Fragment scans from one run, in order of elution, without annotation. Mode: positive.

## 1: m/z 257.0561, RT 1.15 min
178.9449;100 134.9550;36 196.9557;27 180.9473;9 179.9614;7 189.1594;7 139.1135;6 149.1384;6 220.0816;6 101.9539;6 176.9511;6 216.0500;6 197.9879;5 151.1182;5 181.0856;5 240.9669;5 163.9723;5 135.9564;5 101.0077;5 133.9541;5 207.1752;5 239.2419;5

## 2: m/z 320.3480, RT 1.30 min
162.9723;100 240.9866;63 180.9849;26 241.9882;18 242.9806;15 147.9478;12 166.9680;11 163.9776;9 179.9741;9 243.9714;9 134.9603;7 256.9387;6 181.9825;6 218.9791;6 236.9331;6 259.1635;6 104.9922;6 181.0301;6 164.9713;6 247.0050;6 244.9381;6 182.9791;6

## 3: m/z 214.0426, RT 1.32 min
137.0005;100 146.0044;40 106.9981;38 138.0002;27 97.9926;25 177.0057;17 176.0041;16 158.0103;11 147.0028;10 54.9285;9 68.9329;9 98.9959;9 129.9858;9 134.9556;8 144.0024;8 156.0106;8 157.1261;8 178.0039;8 135.0550;8 116.0110;7 107.9923;7 113.9642;7

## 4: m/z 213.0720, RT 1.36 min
137.0005;100 97.9925;48 146.0061;45 176.0092;38 147.0052;17 135.0508;12 119.0111;11 140.9986;10 177.0071;10 134.9788;9 116.0052;9 125.9857;9 58.9950;8 101.0258;8 107.9861;8 138.0454;8 137.0722;8 137.0955;8 162.9765;8 184.9764;8 101.0030;7 132.9887;7

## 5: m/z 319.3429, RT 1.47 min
162.9712;100 240.9871;47 180.9840;47 242.9831;14 241.9929;13 164.9703;7 188.9624;7 180.9363;7 244.9792;7 116.9684;7 163.9760;7 203.9968;6 205.9940;6 241.0984;6 97.9927;6 213.9608;6 244.9076;6 125.9296;6 161.9821;6 243.0830;6 260.8850;6 240.0459;6

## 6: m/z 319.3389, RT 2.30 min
162.9723;100 240.9878;29 180.9825;18 181.0235;10 233.9306;10 250.9570;9 166.9676;9 170.9691;9 163.9780;9 239.1025;8 242.9876;8 317.1699;8 244.9814;7 258.9955;7 203.9930;7 242.0036;7 261.0077;7 237.1158;6 241.9832;5

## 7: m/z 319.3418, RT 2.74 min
162.9733;100 240.9888;37 180.9845;30 242.9767;19 164.9741;14 201.0772;11 147.0870;10 278.1935;10 127.0303;9 179.0062;9 152.0613;9 219.1088;9 239.9323;9 285.0660;9 150.0656;9 244.1022;9 163.9721;8 231.0707;8 243.0811;8 245.0202;8 163.0170;8 181.9842;8

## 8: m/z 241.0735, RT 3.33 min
162.9734;100 180.9836;19 239.1662;7 164.9670;7 165.0897;7 200.0912;6 148.0206;5 49.8972;5 182.0897;5 151.1083;5 173.1372;5 212.0827;5 220.1181;5 149.9710;5 168.8179;5 208.0909;5 151.0428;5 56.9582;5 126.9725;5 204.1086;5 149.0683;4 164.0532;4

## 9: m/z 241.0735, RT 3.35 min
162.9732;100 180.9840;39 161.0822;10 199.0542;10 163.1028;9 162.0889;9 101.9397;8 163.0378;8 155.0678;8 116.9662;7 139.0386;7 162.0636;7 164.9682;7 109.8905;7 200.9989;7 175.0696;7 181.1189;7 210.0618;7 192.1027;6 148.0859;6 221.1526;6 216.0393;6

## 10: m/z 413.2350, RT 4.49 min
188.0517;100 219.0942;75 134.0959;30 189.0540;15 173.0280;15 190.0502;10 352.0401;8 135.0999;8 220.0999;7 337.1045;7 198.0036;6 304.0643;6 289.0424;5 335.2191;5 144.0752;5 190.0159;5 118.0678;5 221.0898;5 335.1878;5 187.0704;5 187.0513;5 238.0296;5

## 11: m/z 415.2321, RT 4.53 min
188.0517;100 219.0940;56 134.0950;19 413.2175;15 337.1006;15 413.0846;14 220.0955;13 413.2628;10 338.1044;10 173.0283;9 135.0957;8 189.0586;8 221.0900;7 190.0497;7 148.8170;7 128.0613;6 230.0454;5 339.1898;5 356.8551;5 154.0622;5 191.9427;5 226.0390;5

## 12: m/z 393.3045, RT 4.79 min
175.0743;100 219.0950;34 176.0762;13 160.0501;10 220.0950;10 134.0939;9 273.9283;7 129.9854;7 375.1590;7 354.3272;7 299.9785;6 159.0498;6 130.0466;6 161.0596;6 288.9190;6 364.8968;6 214.9168;5 391.0022;5 177.0757;5 221.0900;5 353.2380;5 144.0522;5

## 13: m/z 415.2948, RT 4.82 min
133.0633;100 281.1379;41 413.2693;38 188.0512;35 211.0066;33 219.0880;28 383.1330;27 413.2157;27 336.8859;25 337.1314;25 221.0925;24 241.0060;24 291.1183;24 337.1096;24 137.0596;23 133.1557;23 324.0804;21 348.1810;21 350.8931;21 355.8195;20 355.1517;20 379.0580;20

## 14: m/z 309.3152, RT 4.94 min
250.1895;100 233.1287;98 250.1611;92 272.8816;90 161.2026;86 186.0385;85 219.0289;81 230.8858;80 264.0880;76 207.0978;75 230.9609;75 239.9257;75 100.0732;73 261.2789;73 201.1249;71 243.1234;71 307.1750;71 162.9735;70 230.1275;70 245.1849;70 249.0419;70 282.2737;70

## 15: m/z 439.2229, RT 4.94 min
219.0944;100 220.9764;85 134.0961;71 222.9735;47 188.0545;25 164.9866;21 166.9846;20 136.9530;17 220.1021;15 221.9790;13 149.9605;12 194.9791;12 252.0142;11 155.0720;10 199.1458;9 151.9556;9 313.1827;9 160.9601;9 173.0281;9 189.0497;8 245.0167;8 360.9084;8

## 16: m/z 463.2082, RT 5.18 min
188.0525;100 189.0590;13 190.0480;7 173.0279;5 426.7744;5 405.6934;4 322.1174;4 343.0580;4 240.9849;4 461.0557;4 301.1417;4 410.1465;4 130.0650;3 134.0945;3 197.0235;3 230.9561;3 349.9552;3 388.0299;3 223.1304;3 377.8704;3 100.0377;3 136.9555;3

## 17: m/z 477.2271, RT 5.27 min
235.0900;100 244.9693;25 150.0911;25 242.9730;14 245.0746;11 179.0015;11 236.0932;10 204.0453;10 244.0691;7 180.9991;6 206.9961;6 246.9686;5 171.0200;5 243.9752;4 143.0258;4 144.0324;4 217.0741;4 246.0746;4 188.0534;3 237.0850;3 205.0499;3 274.0116;3

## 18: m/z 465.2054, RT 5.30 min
188.0523;100 189.0540;31 241.0779;24 463.0445;14 173.0266;14 186.0362;12 190.0481;9 463.3354;8 383.1608;7 347.9810;7 178.9930;6 177.0627;6 154.9559;6 161.0413;6 134.0985;5 187.0388;5 389.2182;5 433.0462;5 204.0426;5 219.0927;5 209.1480;5 217.0842;5

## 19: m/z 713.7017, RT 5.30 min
214.1214;100 469.0325;84 262.1101;71 263.1269;70 683.2883;69 261.1091;67 190.0227;66 408.7852;66 681.8326;64 383.0401;63 429.2854;63 528.8978;63 334.2145;59 437.1340;59 396.2892;57 306.9952;56 307.1033;54 471.0404;54 347.1166;53 449.0677;53 536.8354;53 711.4960;53

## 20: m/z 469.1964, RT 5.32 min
241.0771;100 188.0522;34 435.0452;19 433.0454;19 397.0709;17 242.0770;14 189.0480;10 190.0511;9 399.0740;7 284.0650;6 407.0638;6 467.2143;6 365.2459;6 436.0692;6 134.0941;6 162.0500;6 252.9357;6 418.6598;6 370.9843;5 354.1730;5 248.0567;5 227.1995;5

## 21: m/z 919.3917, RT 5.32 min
471.0247;100 241.0751;91 469.0279;70 473.0218;58 472.0265;36 470.0303;28 242.0765;17 243.0728;14 433.0486;11 435.0509;11 397.0702;8 474.0240;7 399.0712;7 475.0169;7 434.0514;6 398.0706;5 252.9313;5 476.0188;4 254.9329;4 816.8959;4 250.9350;3 336.9767;3

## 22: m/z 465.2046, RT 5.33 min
188.0506;100 241.0759;66 189.0543;28 463.0438;23 173.0288;15 209.1704;12 397.0768;9 115.0580;9 188.0950;9 235.0894;9 372.9723;9 231.1548;9 392.6913;8 412.0373;8 132.0853;8 277.1782;8 230.9885;8 257.0693;8 147.0204;8 164.0446;8 187.1474;7 311.8809;7

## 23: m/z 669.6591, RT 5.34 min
524.4619;100 565.1431;98 188.0495;96 440.2253;93 406.8189;83 218.9522;78 668.1459;78 374.0876;76 534.1675;76 589.4583;76 205.0780;74 241.0755;74 235.0558;72 243.1264;72 263.9941;72 279.1529;70 337.0952;70 534.3239;70 658.8887;70 446.7248;69 474.0176;69 508.9742;69

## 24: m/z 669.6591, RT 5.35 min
471.0189;100 515.9487;52 399.0959;49 474.0149;45 391.2282;44 488.9959;44 245.0948;43 532.7805;43 411.2240;42 433.0338;42 588.9563;42 259.1091;41 468.8777;40 600.3157;40 240.0555;39 337.0837;39 367.0954;39 399.0641;39 469.0078;39 423.7997;38 470.0246;38 199.0848;37

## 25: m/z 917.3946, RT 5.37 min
471.0037;100 241.0654;97 469.0069;80 470.0085;25 473.0009;25 472.0074;20 242.0677;16 397.0545;10 433.0311;9 473.9997;7 435.0260;5 399.0543;3 398.0564;3 243.0645;3 434.0294;3 250.9275;3 474.9958;2 188.0437;2

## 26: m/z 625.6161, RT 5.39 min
188.0400;100 440.0381;95 534.3409;73 155.0623;71 199.0878;67 190.0382;63 527.1619;63 413.0450;60 469.0140;60 508.9733;60 219.0836;57 287.1338;57 293.8986;57 320.0228;56 476.0082;56 477.0377;56 600.5269;53 228.1198;52 350.1352;52 243.1091;51 583.0090;51 125.1251;49

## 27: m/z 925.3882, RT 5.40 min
473.0004;100 471.0034;77 241.0655;67 474.9955;48 474.0051;40 472.0081;36 242.0659;29 921.9631;26 243.0605;18 922.9782;15 476.0014;12 399.0591;11 484.9843;9 469.0032;9 397.0625;7 216.9494;7 470.0054;7 477.0000;6 484.2489;6 435.0292;6 835.1533;6 295.0767;5

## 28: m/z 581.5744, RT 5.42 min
241.0604;100 468.8893;83 179.9787;80 238.0536;80 215.0817;75 171.0505;73 217.9982;73 218.0599;73 470.9930;73 230.1109;72 354.1570;72 476.1778;70 425.2052;68 533.6928;67 471.0505;65 173.0236;63 508.9422;63 579.5647;63 448.0261;62 542.2820;62 141.0614;60 243.9321;58

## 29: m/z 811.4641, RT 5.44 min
365.1262;100 241.0697;42 471.0153;40 366.1283;30 469.0155;29 470.0143;15 242.0736;14 433.0402;9 473.0033;9 214.9554;6 361.2586;6 254.9336;5 399.0647;5 397.0661;5 472.0129;5 359.2103;5 368.1203;5 768.6599;4 371.1217;4 435.0453;4 242.9690;4 243.0605;4

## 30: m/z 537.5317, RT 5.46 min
469.0194;100 241.0714;74 471.0242;71 473.0228;70 470.0348;67 188.0508;62 472.0291;55 448.4679;55 357.7661;47 282.9929;46 155.0670;44 449.0285;44 499.0417;44 401.9372;43 388.9856;42 220.1703;41 467.3517;41 344.0417;40 177.1126;39 284.2228;39 463.1243;39 488.8186;39

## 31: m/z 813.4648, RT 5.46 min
365.1353;100 471.0214;30 469.0286;24 241.0781;24 366.1379;19 473.0234;15 472.0246;13 470.0274;8 367.1369;6 474.0328;5 250.9359;5 242.0780;4 433.0510;4 188.0465;4 398.0688;4 364.9381;4 365.0647;4 339.1172;3 359.6996;3 437.0497;3 497.0672;3 367.2111;3

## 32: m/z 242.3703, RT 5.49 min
162.9696;100 180.9812;57 207.1494;56 173.0683;50 199.0532;47 161.9666;46 119.0865;44 181.1717;44 183.1430;42 214.1064;41 116.9721;40 134.9805;38 160.9981;37 202.0884;37 222.0788;36 165.0915;35 229.1234;35 181.9815;34 164.9943;32 205.8055;32 216.0354;32

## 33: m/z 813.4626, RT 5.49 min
365.1350;100 469.0297;32 471.0235;30 241.0738;29 366.1346;23 473.0143;17 472.0289;11 187.0169;9 367.1467;8 474.0428;8 733.7361;8 162.9659;8 383.2185;8 242.0697;7 361.2375;7 399.0821;7 470.0276;7 578.8348;7 362.8846;7 407.8837;7 316.2895;7 685.3015;7

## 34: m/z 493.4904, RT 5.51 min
188.0497;100 189.0562;74 188.0771;59 220.9386;52 127.0369;51 192.9136;51 462.0248;50 111.0383;50 218.0759;50 301.2238;48 487.1135;47 288.9330;46 142.0553;43 241.0698;42 175.0162;40 155.0647;39 258.8274;39 369.1549;39 231.1703;38 336.1813;38 402.1610;35 317.1573;34

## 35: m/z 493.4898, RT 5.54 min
188.0502;100 381.1805;40 445.4482;30 428.2921;29 193.0824;27 259.1127;26 170.0866;26 239.8584;26 272.9479;26 127.0393;24 155.0748;24 173.0240;24 355.1633;24 161.0362;23 133.0847;23 274.9471;23 288.9187;23 363.2567;23 365.1458;23 315.1585;22 490.6957;22 292.0156;22

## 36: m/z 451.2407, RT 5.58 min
449.2865;100 188.0532;96 449.0849;33 219.0952;31 134.0956;29 413.1047;19 449.0419;17 190.0479;16 189.0586;10 173.0287;10 220.0978;9 135.0996;9 168.1050;7 215.0915;7 191.0535;7 415.0930;6 414.1048;6 393.1289;5 357.1506;5 206.0832;5 221.0844;5 156.0853;4

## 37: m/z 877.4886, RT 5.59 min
449.0804;100 451.0786;72 413.1039;40 450.0850;31 415.1018;21 453.0768;20 452.0825;12 414.1093;10 416.1060;10 355.1481;8 391.1219;8 447.2274;6 241.0808;6 392.1265;6 454.0834;6 418.0959;5 394.1298;5 209.0735;4 393.1166;4 138.0617;4 405.2930;4 233.0294;4

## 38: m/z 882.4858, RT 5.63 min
451.0792;100 452.0820;51 453.0770;39 449.0819;33 415.1052;27 450.0875;25 413.1078;21 454.0805;11 416.1074;10 175.0348;9 417.1030;9 414.1117;8 188.0530;7 355.1514;7 363.1139;6 394.1279;5 393.1202;4 451.2813;4 392.1191;4 453.2760;4 414.0415;4 413.1836;4

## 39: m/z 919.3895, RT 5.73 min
471.0231;100 469.0258;97 433.0485;66 435.0475;55 473.0172;36 470.0297;22 472.0263;21 437.0416;20 434.0513;17 241.0766;16 474.0241;16 436.0463;14 208.9951;6 397.0727;6 471.0959;6 475.0165;6 469.0984;5 188.0524;5 206.9919;4 438.0360;4 339.1188;4 399.0621;4

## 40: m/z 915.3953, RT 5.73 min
471.0235;100 469.0269;91 433.0497;78 435.0465;50 472.0270;23 470.0293;21 434.0520;20 473.0209;15 436.0481;11 188.0522;9 437.0471;8 242.0751;6 241.0746;6 474.0245;5 208.9903;4 397.0805;4 242.1997;3 339.1123;3 468.2346;3 119.0734;3 218.1640;3 331.9367;3

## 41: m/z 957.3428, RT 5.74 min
474.9872;100 472.9908;87 476.9782;49 188.0484;43 475.9933;40 339.1112;29 401.0309;24 439.0081;16 294.9742;15 473.9952;15 250.9816;15 375.0943;13 876.7344;12 552.8446;11 241.9520;11 226.9568;11 273.7765;11 694.6315;11 82.8683;10 293.9873;10 311.1145;10 470.0280;10

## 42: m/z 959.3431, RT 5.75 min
474.9760;100 472.9801;68 188.0472;50 476.9731;41 473.9846;37 339.1060;31 401.0301;26 475.9821;24 439.0016;20 956.9779;19 266.9947;19 477.9782;16 374.0358;15 478.9592;15 249.9684;13 375.0319;12 403.0141;12 404.0269;12 478.9862;11 508.9615;11 382.9309;10 433.0324;10

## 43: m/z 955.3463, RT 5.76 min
474.9767;100 472.9794;70 339.1064;31 473.9764;21 475.9791;13 188.0473;13 375.0839;11 476.9713;11 387.0216;11 249.9606;10 373.0300;10 437.0024;10 438.9974;9 386.0019;8 508.9562;8 473.0782;7 477.9773;7 190.0403;7 252.9710;7 435.0451;6 543.1268;6 251.9700;6

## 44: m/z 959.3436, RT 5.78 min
474.9762;100 472.9787;76 476.9764;66 188.0484;40 473.9885;29 475.9826;25 249.9646;23 401.0298;23 339.1082;17 477.9785;16 478.9842;15 956.9860;14 375.0828;12 375.0359;11 439.0054;11 437.0022;11 546.2260;10 402.0388;10 510.9522;9 196.0170;9 292.9716;9 281.0170;9

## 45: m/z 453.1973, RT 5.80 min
246.9668;100 188.0525;55 205.0779;44 451.0387;26 145.0204;24 207.0756;24 244.9707;22 180.9974;20 182.9940;20 206.0780;19 247.9703;19 208.9913;19 189.0527;17 248.9684;17 245.9746;17 182.0015;15 219.0941;14 179.0025;11 134.0916;11 143.0267;11 190.0507;11 140.9885;10

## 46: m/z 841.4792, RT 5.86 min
365.1367;100 366.1353;21 433.0544;14 725.1425;9 397.3090;8 367.1520;8 211.8820;7 537.3403;7 566.9030;7 141.0677;7 323.1579;7 380.1801;7 395.2333;7 407.0663;6 571.1086;6 776.7155;6 357.0907;6 243.0923;6 463.0487;6 498.8556;6 294.9411;6 361.0160;6

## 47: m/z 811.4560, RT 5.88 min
365.1362;100 366.1401;36 469.0250;11 241.0779;6 367.1433;5 433.0416;4 471.0276;4 158.0150;4 218.9648;4 361.0959;4 473.0194;4 553.2935;4 654.1021;4 435.0825;3 733.0958;3 400.1386;3 728.4319;3 188.0601;3 242.0813;3 243.0933;3 257.7346;3 288.9234;3

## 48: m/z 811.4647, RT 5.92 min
365.1356;100 366.1380;24 470.0339;14 471.0289;10 469.0250;9 433.0480;8 534.0574;7 367.1418;6 468.1262;6 241.0776;6 469.3713;5 306.2262;5 472.0524;5 111.0443;5 373.1672;5 239.1045;5 729.3349;5 320.8802;5 239.0645;5 307.1811;5 748.8045;4 769.9987;4

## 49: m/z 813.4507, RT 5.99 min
365.1349;100 366.1398;25 367.1424;9 469.0209;6 471.0299;5 383.1982;4 473.0156;4 241.0783;4 362.8950;4 627.2433;4 292.8576;4 654.3020;4 145.0380;4 288.9274;4 135.0546;3 520.0743;3 464.9205;3 239.0587;3 307.1571;3 436.0683;3 632.5573;3 173.0269;3

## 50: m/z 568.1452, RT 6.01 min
565.9523;100 496.0011;65 497.9977;36 533.9687;24 152.0024;23 112.0194;23 529.9720;23 494.0026;19 494.9869;19 532.9645;18 198.9891;18 211.8592;16 460.0156;15 530.9766;14 496.9902;14 336.0627;14 217.0609;13 275.0073;13 429.9268;13 531.9709;13 359.1059;13 438.0344;13

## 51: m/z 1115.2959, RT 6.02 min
567.9497;100 569.9468;60 565.9520;38 571.9448;32 568.9503;27 531.9712;25 533.9678;24 570.9557;19 529.9764;16 496.0016;14 573.9407;13 566.9519;11 532.9791;11 535.9663;10 497.9897;10 493.9970;8 572.9470;5 530.9680;4 534.9704;4 437.0488;4 309.0603;4 438.0489;4

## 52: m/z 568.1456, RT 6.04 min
565.9515;100 531.9716;62 112.0211;58 533.9659;40 495.9960;38 497.9891;28 493.9968;28 495.0002;23 529.9772;19 535.9639;15 308.0636;14 226.9573;13 296.0269;13 114.0142;12 273.8729;12 453.9065;11 305.0258;11 532.9758;11 245.9871;11 438.0348;11 354.8719;11 437.0231;11

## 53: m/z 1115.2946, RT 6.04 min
567.9489;100 569.9468;69 571.9441;40 531.9724;32 565.9534;31 570.9506;25 568.9539;21 533.9696;16 495.9939;15 493.9947;11 497.9966;9 529.9767;9 566.9545;8 573.9409;7 532.9722;6 535.9644;6 438.0346;5 436.0401;5 534.9721;5 308.0623;5 572.9503;4 496.9983;4

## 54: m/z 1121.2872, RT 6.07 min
569.9459;100 571.9453;97 567.9504;48 573.9412;38 570.9507;34 572.9474;28 533.9739;25 531.9741;21 535.9654;19 568.9492;17 574.9462;16 495.9953;12 498.9947;11 499.9853;10 497.9963;10 565.9484;9 566.9659;8 538.9666;8 308.0583;8 532.9795;7 575.9369;7 438.0323;7

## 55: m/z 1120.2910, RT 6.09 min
569.9484;100 571.9466;75 567.9507;60 570.9514;44 533.9682;42 573.9435;26 531.9720;26 572.9519;22 495.9994;22 568.9510;19 535.9700;17 499.0008;16 497.9976;16 574.9474;15 532.9708;11 534.9725;10 499.9872;9 566.9646;7 538.9650;7 537.9659;6 575.9443;6 809.6818;6

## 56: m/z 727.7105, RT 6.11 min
458.0551;100 725.9327;86 707.7544;80 188.0777;72 337.1110;69 215.9135;68 569.9365;68 356.2313;66 241.0720;65 245.0835;65 453.2170;65 286.9487;62 350.8862;62 404.0060;62 451.2366;62 695.1583;62 685.4181;58 177.1212;57 341.1126;57 455.9876;57 571.2722;57 625.2961;57

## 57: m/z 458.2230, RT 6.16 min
422.0885;100 424.0873;42 219.0945;18 423.0972;16 179.0010;15 400.1068;15 425.0855;14 242.9775;13 206.9988;8 102.9319;5 208.9930;5 403.1221;5 210.1078;5 161.0640;4 426.0778;4 215.1479;4 192.0968;4 310.9420;4 173.0163;4 211.0116;4 160.0744;4 189.0585;4

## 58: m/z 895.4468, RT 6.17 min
458.0673;100 460.0632;90 422.0916;80 424.0879;68 462.0570;27 423.0950;20 425.0917;20 400.1035;19 426.0836;16 471.0236;16 461.0631;15 459.0708;11 449.0789;10 401.1052;10 206.9913;9 463.0612;9 758.8250;8 451.1305;8 467.8380;8 208.9908;8 145.0259;8 241.0792;8

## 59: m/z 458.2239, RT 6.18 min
422.0889;100 424.0863;44 423.0940;27 425.0883;8 219.0957;6 402.1034;5 456.2081;4 179.0018;4 365.1346;4 143.0213;4 364.1289;4 372.0969;4 400.1103;4 426.0886;4 146.9759;3 404.1015;3 282.2953;3 401.0997;3 339.6914;3 210.0269;3 422.6998;3 313.6638;3

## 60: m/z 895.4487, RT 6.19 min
458.0653;100 460.0638;68 422.0898;57 423.0919;33 424.0858;33 461.0617;31 459.0717;31 462.0607;24 425.0908;13 426.0803;9 447.0362;9 470.0322;8 412.0714;8 208.9929;8 171.0274;8 463.0637;7 449.1882;7 404.1135;7 176.9489;7 534.0944;6 865.1567;6 419.2213;6

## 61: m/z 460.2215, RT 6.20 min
422.0889;100 424.0853;59 458.0660;46 423.0955;22 179.0003;15 426.0817;14 425.0908;11 188.0545;11 425.1297;9 180.9976;9 402.1017;6 401.1117;6 403.1130;5 211.0315;5 273.9719;5 364.1339;4 348.1529;4 390.2647;4 134.0969;4 330.3125;4 374.1054;4 399.2712;4

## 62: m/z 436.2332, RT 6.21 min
194.1164;100 242.9746;68 244.9717;58 179.0001;40 134.0955;24 246.9688;13 144.0307;12 180.9980;12 195.1189;12 243.9725;12 208.9954;12 143.0231;11 318.8975;10 433.2749;10 180.0068;10 253.0217;9 282.9038;9 172.9480;9 378.2080;9 160.9653;8 182.9941;8 367.8924;8

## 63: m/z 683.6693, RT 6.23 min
511.9140;100 371.0748;98 621.3004;98 242.9226;96 446.3580;95 215.0834;91 343.2063;91 480.0495;89 561.1190;88 575.0726;88 351.1073;86 559.7717;84 286.7020;82 397.0238;82 406.2505;82 140.0627;80 188.0472;80 349.1003;80 578.2935;80 642.7161;80 175.1058;79 246.9588;79

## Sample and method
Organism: Cyanobacteria
Acquired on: maXis
Preparation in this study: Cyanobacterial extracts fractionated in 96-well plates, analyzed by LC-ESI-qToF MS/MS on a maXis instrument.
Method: LC-ESI-qToF MS/MS, maXis
Project: Cyanobacteria
